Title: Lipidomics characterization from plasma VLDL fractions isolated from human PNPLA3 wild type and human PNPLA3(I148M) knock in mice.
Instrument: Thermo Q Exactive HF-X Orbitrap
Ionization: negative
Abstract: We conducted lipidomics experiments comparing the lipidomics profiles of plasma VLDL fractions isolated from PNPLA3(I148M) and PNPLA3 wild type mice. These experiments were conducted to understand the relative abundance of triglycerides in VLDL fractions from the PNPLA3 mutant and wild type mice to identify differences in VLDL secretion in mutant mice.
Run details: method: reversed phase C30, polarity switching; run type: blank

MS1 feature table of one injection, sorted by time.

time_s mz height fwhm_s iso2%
109 249.0026 1.6e5 23 -
109 224.9191 8.8e4 15 -
109 265.1480 7.1e4 13 -
109 301.5242 4.0e4 13 -
109 225.7953 3.8e4 11 -
110 253.1448 4.1e4 6 -
112 249.1159 5.7e4 30 -
112 654.8262 4.8e4 16 -
112 542.8532 3.8e4 15 -
112 411.1038 3.5e4 5 -
113 224.9216 9.3e4 5 -
113 223.7977 7.2e4 99 -
114 297.1532 9.7e4 24 -
114 222.8976 9.3e4 5 -
114 288.9364 4.8e4 9 -
114 294.9538 4.7e4 4 -
114 301.5282 4.7e4 9 -
115 610.8426 4.7e4 11 -
116 250.1591 5.8e4 6 -
117 343.9953 5.5e4 17 -
117 297.9852 5.2e4 18 -
117 249.1203 4.9e4 9 -
117 380.9312 4.7e4 13 -
117 301.5242 4.1e4 7 -
119 224.9181 9.7e4 40 -
120 248.7295 6.9e4 4 -
120 568.8921 6.1e4 27 -
120 494.8727 3.1e4 6 -
121 346.9972 7.1e4 52 -
121 294.1792 4.9e4 21 -
121 247.1054 4.8e4 26 -
121 334.0264 4.4e4 6 -
123 316.9610 4.9e4 32 -
123 610.8429 3.6e4 6 -
123 283.1915 7.1e4 14 -
123 347.8757 6.5e4 50 -
123 492.8559 4.8e4 14 -
124 844.9490 4.5e4 13 -
125 335.8914 5.9e4 8 -
125 371.8763 5.6e4 8 -
